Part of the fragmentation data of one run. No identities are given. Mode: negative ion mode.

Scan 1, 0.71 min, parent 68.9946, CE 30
51.006 <3>
56.245 <2>
60.034 <2>
60.196 <2>
63.851 <2>
68.995 <100>

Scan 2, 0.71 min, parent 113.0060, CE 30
68.995 <100>

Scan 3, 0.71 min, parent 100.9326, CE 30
59.013 <16>
100.933 <100>

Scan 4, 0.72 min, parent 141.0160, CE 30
59.013 <100>

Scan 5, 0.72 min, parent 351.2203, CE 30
79.956 <5>
96.959 <5>
121.028 <2>
255.233 <50>
268.922 <2>
269.212 <7>
269.249 <2>
271.098 <19>
271.133 <2>
273.195 <26>
274.881 <4>
292.891 <2>
332.845 <2>
351.218 <100>

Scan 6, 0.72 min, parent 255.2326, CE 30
154.947 <5>
172.957 <5>
194.940 <1>
236.896 <1>
255.233 <100>

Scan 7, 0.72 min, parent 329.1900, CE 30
59.013 <15>
61.987 <11>
68.913 <8>
124.006 <28>
161.181 <8>
228.810 <12>
246.940 <36>
251.213 <28>
268.922 <28>
285.259 <9>
299.019 <17>
314.043 <20>
314.872 <22>
329.192 <100>

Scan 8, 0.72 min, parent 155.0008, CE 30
59.013 <100>
112.985 <6>
136.936 <4>

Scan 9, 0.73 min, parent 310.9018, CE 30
232.924 <3>
274.881 <100>
292.891 <57>

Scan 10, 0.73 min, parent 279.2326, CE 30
59.013 <1>
196.936 <1>
232.924 <1>
279.233 <100>

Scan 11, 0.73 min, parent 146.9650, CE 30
61.987 <100>

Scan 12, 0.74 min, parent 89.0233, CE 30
71.013 <3>
87.008 <2>
89.023 <100>

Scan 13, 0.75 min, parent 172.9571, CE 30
154.947 <100>
172.957 <14>

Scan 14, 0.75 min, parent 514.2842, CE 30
513.529 <1>
513.784 <1>
514.284 <100>

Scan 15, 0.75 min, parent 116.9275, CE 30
99.925 <10>
116.928 <100>

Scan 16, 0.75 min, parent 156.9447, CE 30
59.013 <58>
64.951 <12>
96.941 <100>
156.944 <47>

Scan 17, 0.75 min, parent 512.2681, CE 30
412.826 <1>
414.833 <1>
434.806 <1>
512.268 <100>

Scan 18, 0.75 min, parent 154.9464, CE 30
59.013 <100>
136.936 <3>
154.947 <44>

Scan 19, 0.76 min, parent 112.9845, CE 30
68.995 <100>
112.985 <8>

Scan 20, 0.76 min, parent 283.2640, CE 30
101.023 <1>
163.060 <1>
265.073 <1>
283.264 <100>

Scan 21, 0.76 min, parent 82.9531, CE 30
66.958 <4>
82.953 <100>

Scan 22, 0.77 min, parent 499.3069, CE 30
416.830 <1>
499.307 <100>

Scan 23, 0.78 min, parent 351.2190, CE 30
79.956 <2>
96.959 <7>
172.958 <2>
255.233 <34>
269.212 <5>
269.248 <1>
271.097 <3>
271.134 <4>
273.195 <17>
274.881 <2>
292.891 <1>
332.845 <1>
333.207 <1>
351.218 <100>

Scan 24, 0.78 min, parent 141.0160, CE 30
59.013 <100>
141.020 <10>

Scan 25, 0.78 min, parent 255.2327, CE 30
154.946 <6>
172.957 <6>
194.939 <1>
236.895 <1>
255.233 <100>

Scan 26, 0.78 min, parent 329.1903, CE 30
59.013 <18>
63.961 <18>
96.959 <20>
124.006 <13>
171.101 <12>
229.870 <13>
246.940 <22>
251.213 <34>
268.920 <10>
285.259 <13>
299.018 <10>
314.043 <24>
314.873 <22>
329.195 <100>

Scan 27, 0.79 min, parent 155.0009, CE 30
59.013 <100>
136.936 <4>

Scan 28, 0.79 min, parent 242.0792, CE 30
181.159 <35>
198.186 <3>
224.165 <8>
225.149 <100>

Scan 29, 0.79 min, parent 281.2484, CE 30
199.170 <1>
281.248 <100>

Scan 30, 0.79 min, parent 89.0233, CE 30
71.013 <3>
87.008 <2>
89.023 <100>

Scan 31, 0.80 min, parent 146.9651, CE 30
57.975 <7>
61.987 <100>

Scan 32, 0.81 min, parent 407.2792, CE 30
59.013 <3>
61.987 <1>
80.964 <1>
112.984 <1>
254.906 <1>
389.254 <1>
405.262 <1>
407.280 <100>

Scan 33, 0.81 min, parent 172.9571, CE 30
154.947 <100>
172.957 <14>

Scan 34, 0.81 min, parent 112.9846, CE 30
68.995 <100>
112.985 <7>

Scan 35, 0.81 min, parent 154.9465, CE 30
59.013 <100>
136.936 <4>
154.947 <56>

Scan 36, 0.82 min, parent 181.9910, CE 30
138.055 <2>
181.991 <100>

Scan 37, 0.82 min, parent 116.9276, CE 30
73.028 <1>
99.925 <10>
116.928 <100>

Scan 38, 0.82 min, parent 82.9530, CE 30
66.958 <4>
82.953 <100>

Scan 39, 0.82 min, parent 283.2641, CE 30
101.023 <1>
163.060 <1>
265.073 <1>
283.264 <100>

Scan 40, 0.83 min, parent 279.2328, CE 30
124.006 <1>
178.925 <1>
196.935 <1>
232.924 <1>
279.233 <100>

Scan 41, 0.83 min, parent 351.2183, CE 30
59.013 <1>
96.959 <4>
172.958 <1>
227.003 <1>
255.233 <13>
269.212 <2>
269.248 <1>
273.195 <9>
274.881 <1>
292.891 <1>
308.853 <1>
332.844 <1>
333.207 <1>
351.218 <100>

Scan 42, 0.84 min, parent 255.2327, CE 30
154.946 <10>
172.957 <11>
176.928 <1>
194.939 <2>
236.895 <1>
237.149 <1>
255.233 <100>

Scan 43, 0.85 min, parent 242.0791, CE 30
181.159 <34>
198.186 <3>
224.165 <7>
225.149 <100>

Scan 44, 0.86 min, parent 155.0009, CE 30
59.013 <100>
136.936 <4>

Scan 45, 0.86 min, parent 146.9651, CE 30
57.975 <32>
61.987 <100>

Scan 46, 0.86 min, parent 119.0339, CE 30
59.013 <100>
61.987 <60>
101.923 <22>

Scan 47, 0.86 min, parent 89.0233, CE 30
71.013 <2>
87.008 <2>
89.023 <100>

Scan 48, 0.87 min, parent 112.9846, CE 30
68.995 <100>
112.985 <8>

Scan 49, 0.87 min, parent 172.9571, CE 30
154.946 <100>
172.957 <14>

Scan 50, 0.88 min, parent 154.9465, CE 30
59.013 <100>
136.936 <3>
154.947 <53>

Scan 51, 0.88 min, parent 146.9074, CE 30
57.975 <31>
61.987 <100>
146.908 <58>

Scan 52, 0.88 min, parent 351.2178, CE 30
59.013 <1>
96.959 <14>
122.975 <1>
171.950 <2>
172.958 <3>
255.233 <11>
269.212 <2>
271.061 <3>
273.195 <9>
274.881 <1>
292.891 <1>
332.845 <1>
333.208 <1>
351.218 <100>

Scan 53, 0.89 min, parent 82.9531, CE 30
66.958 <3>
82.953 <100>

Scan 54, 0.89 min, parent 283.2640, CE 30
59.013 <1>
163.061 <1>
265.073 <1>
283.264 <100>

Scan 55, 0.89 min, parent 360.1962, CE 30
333.185 <100>

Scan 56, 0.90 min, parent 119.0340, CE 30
61.987 <22>
77.039 <24>
79.956 <100>
93.034 <16>

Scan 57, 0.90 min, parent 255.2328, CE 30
154.946 <10>
172.957 <10>
176.929 <1>
194.939 <2>
236.896 <1>
237.150 <1>
255.233 <100>

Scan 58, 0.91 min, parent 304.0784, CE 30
61.987 <100>

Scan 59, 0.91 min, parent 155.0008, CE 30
59.013 <100>
136.936 <3>

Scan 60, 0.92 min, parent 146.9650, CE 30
57.975 <22>
61.987 <100>

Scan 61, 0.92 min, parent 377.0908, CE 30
61.987 <100>
96.959 <25>
124.006 <32>
194.939 <12>
252.128 <8>
261.907 <7>
274.881 <77>
277.876 <21>
292.892 <56>
293.178 <8>
295.887 <13>
314.873 <38>
317.870 <21>
359.859 <6>

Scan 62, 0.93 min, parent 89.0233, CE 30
60.992 <1>
62.003 <1>
71.013 <2>
87.008 <2>
89.023 <100>

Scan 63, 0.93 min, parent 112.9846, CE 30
68.995 <100>
112.985 <8>

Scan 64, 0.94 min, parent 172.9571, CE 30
154.947 <100>
172.957 <14>

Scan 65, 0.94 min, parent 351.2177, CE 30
59.013 <1>
96.959 <5>
172.958 <1>
255.233 <3>
269.213 <1>
273.195 <5>
332.844 <1>
333.207 <1>
351.218 <100>

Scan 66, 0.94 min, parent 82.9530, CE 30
66.958 <4>
82.953 <100>

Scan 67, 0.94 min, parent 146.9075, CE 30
57.975 <22>
61.987 <100>
146.908 <41>

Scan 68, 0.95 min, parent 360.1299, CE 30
61.987 <50>
333.185 <100>

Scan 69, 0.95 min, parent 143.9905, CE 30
61.987 <100>

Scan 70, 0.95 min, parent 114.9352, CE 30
68.995 <1>
97.930 <1>
114.935 <100>

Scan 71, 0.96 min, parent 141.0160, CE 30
59.013 <100>
141.020 <14>

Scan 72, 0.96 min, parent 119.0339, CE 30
59.013 <100>
61.987 <63>
65.970 <18>
72.988 <19>

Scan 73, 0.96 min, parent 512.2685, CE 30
414.832 <1>
512.269 <100>

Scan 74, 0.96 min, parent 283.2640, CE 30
59.013 <1>
71.013 <1>
73.028 <1>
101.023 <2>
163.060 <2>
265.073 <1>
283.264 <100>

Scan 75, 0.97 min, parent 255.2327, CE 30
154.947 <13>
172.957 <14>
176.928 <1>
194.940 <1>
236.896 <1>
237.150 <1>
255.233 <100>

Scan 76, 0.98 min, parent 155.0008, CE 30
59.013 <100>
136.936 <4>

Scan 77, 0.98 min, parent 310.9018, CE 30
274.881 <100>
292.891 <56>

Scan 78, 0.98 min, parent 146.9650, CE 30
57.975 <30>
61.987 <100>

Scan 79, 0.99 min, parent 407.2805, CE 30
59.013 <2>
61.987 <2>
124.006 <1>
141.016 <1>
152.995 <1>
227.818 <1>
254.907 <1>
265.162 <1>
300.060 <1>
325.185 <1>
389.253 <1>
405.266 <1>
407.280 <100>

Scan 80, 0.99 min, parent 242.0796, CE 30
181.159 <34>
198.186 <3>
224.165 <8>
225.149 <100>

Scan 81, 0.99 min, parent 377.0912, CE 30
61.987 <100>
96.959 <56>
124.006 <36>
194.939 <10>
228.148 <8>
274.881 <82>
275.880 <9>
277.876 <27>
282.251 <9>
292.891 <61>
295.887 <21>
298.116 <8>
314.873 <62>
317.870 <41>

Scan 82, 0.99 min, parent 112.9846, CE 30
68.995 <100>
112.985 <9>

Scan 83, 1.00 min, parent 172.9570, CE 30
154.946 <100>
172.957 <14>

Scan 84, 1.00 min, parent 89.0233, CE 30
61.961 <1>
71.013 <2>
85.880 <1>
87.008 <1>
89.023 <100>

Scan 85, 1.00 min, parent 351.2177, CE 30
96.959 <2>
255.233 <6>
269.212 <1>
273.195 <5>
274.880 <1>
332.844 <1>
333.207 <1>
351.217 <100>

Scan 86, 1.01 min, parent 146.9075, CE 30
57.975 <32>
61.987 <100>
146.907 <57>

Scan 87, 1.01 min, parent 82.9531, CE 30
66.958 <4>
82.953 <100>

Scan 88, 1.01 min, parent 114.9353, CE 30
114.856 <2>
114.935 <100>
115.013 <1>

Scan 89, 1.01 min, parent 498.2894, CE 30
232.924 <4>
254.907 <1>
264.158 <9>
415.832 <1>
498.290 <100>

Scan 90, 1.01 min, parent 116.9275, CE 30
99.925 <10>
116.928 <100>

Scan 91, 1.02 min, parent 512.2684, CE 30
512.269 <100>

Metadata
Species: Mus musculus
Mass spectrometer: Thermo Q Exactive HF-X Orbitrap
Treatment: fasting 18 h
Material: Liver
Method: HILIC negative mode
Extract: acetonitrile/methanol/water 4/4/2
Genotype: hepatic Pptc7 knockout
Study: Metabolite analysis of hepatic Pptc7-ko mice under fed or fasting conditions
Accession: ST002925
